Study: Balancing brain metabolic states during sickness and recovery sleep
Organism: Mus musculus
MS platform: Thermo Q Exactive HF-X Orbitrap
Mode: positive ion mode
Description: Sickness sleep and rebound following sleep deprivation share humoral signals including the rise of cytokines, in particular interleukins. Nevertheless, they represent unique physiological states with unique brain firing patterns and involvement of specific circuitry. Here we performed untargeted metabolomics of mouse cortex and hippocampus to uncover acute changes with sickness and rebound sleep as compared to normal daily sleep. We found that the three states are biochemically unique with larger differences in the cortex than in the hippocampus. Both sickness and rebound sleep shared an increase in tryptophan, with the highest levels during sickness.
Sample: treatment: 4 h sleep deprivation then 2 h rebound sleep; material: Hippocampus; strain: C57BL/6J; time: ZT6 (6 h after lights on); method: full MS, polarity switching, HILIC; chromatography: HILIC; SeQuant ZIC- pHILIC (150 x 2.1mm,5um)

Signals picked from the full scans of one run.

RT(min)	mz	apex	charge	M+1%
7.74	373.1811	4.7e5	-	-
7.74	395.1744	4.4e5	-	-
7.74	140.0104	4.4e5	-	-
7.74	161.5132	4.4e5	-	-
7.74	133.0605	3.6e5	-	-
7.74	163.0749	3.6e5	-	-
7.74	363.1537	3.5e5	-	-
7.74	183.0779	3.4e5	-	-
7.74	120.0715	3.2e5	-	-
7.74	325.0340	3.1e5	-	-
7.74	137.0594	2.9e5	-	-
7.76	130.0673	4.8e6	-	-
7.76	98.0775	1.7e6	-	-
7.76	212.0886	1.3e6	-	-
7.76	101.0691	1.2e6	-	-
7.76	275.1340	7.6e5	-	-
7.76	212.0867	7.0e5	-	-
7.76	393.1675	6.7e5	-	-
7.76	162.1233	6.2e5	-	-
7.76	134.1172	5.2e5	-	-
7.76	212.1040	4.4e5	-	-
7.76	355.0687	4.2e5	-	-
7.76	171.1375	4.1e5	-	-
7.76	129.0639	3.9e5	-	-
7.76	285.0127	3.0e5	-	-
7.78	124.0867	4.4e6	-	-
7.78	276.1434	2.3e6	1	13
7.78	212.1190	1.1e6	-	-
7.78	403.1950	6.7e5	-	-
7.78	87.0439	4.4e5	-	-
7.78	192.1132	4.3e5	-	-
7.78	102.0660	3.9e5	-	-
7.80	116.0704	6.0e6	-	-
7.80	122.0841	3.8e6	-	-
7.80	156.0740	1.6e6	-	-
7.80	204.1227	1.0e6	-	-
7.80	137.0455	7.0e5	-	-
7.80	146.1207	5.1e5	-	-
7.80	146.1322	4.2e5	-	-
7.82	214.0985	1.2e6	-	-
7.82	268.1032	7.7e5	-	-
7.82	98.0711	7.0e5	-	-
7.82	112.0867	6.7e5	-	-
7.82	344.0900	4.4e5	-	-
7.82	279.1178	4.0e5	-	-
7.82	146.1026	3.7e5	-	-
7.82	97.0758	2.8e5	-	-
7.84	172.0667	4.6e6	-	-
7.84	234.0765	2.8e6	1	8
7.84	166.0529	2.5e6	-	-
7.88	128.1067	5.0e6	-	-
7.88	130.1588	2.6e6	1	6
7.88	148.0965	8.4e5	-	-
7.88	146.9800	8.1e5	-	-
7.88	144.1016	5.0e5	-	-
7.88	391.9593	3.1e5	-	-
7.89	262.1278	6.4e5	-	-
7.91	205.0678	2.3e6	-	-
7.91	122.0841	1.6e6	-	-
7.91	137.0455	3.8e5	-	-
7.93	217.1541	9.1e5	-	-
7.95	90.0912	8.6e5	-	-
7.95	250.0502	7.9e5	-	-
7.95	158.0809	2.8e5	-	-
7.95	398.1294	2.8e5	-	-
7.95	304.0857	2.8e5	-	-
7.97	205.0679	3.8e6	1	5
7.97	135.1013	3.1e6	-	-
7.97	246.1442	8.5e5	-	-
7.97	150.0772	5.2e5	-	-
7.97	147.0649	2.7e5	-	-
7.99	282.1189	4.7e6	1	12
7.99	183.0860	2.4e6	-	-
7.99	129.0543	5.5e5	-	-
7.99	200.1124	5.5e5	-	-
7.99	111.0438	4.2e5	-	-
7.99	378.1498	4.2e5	-	-
7.99	165.0754	3.0e5	-	-
8.01	220.1901	4.8e5	-	-
8.01	70.0650	3.6e5	-	-
8.03	248.1123	1.1e6	1	13
8.03	272.1331	5.1e5	-	-
8.03	277.0886	3.7e5	-	-
8.03	358.1697	3.1e5	-	-
8.04	212.0892	1.2e6	-	-
8.06	350.1006	9.6e5	1	15
8.06	543.1815	7.9e5	1	21
8.06	180.0863	5.2e5	-	-
8.08	124.0867	4.8e6	-	-
8.08	256.0808	1.2e6	-	-
8.08	423.1816	1.1e6	1	14
8.08	212.0700	9.7e5	-	-
8.08	480.2175	3.0e5	-	-
8.08	232.0809	2.8e5	-	-
8.10	214.0903	6.3e6	-	-
8.10	162.1122	5.2e6	-	-
8.10	192.0499	3.8e6	-	-
8.10	413.1754	3.0e6	1	15
8.10	322.1058	2.5e6	1	11
8.10	348.0682	1.5e6	1	12
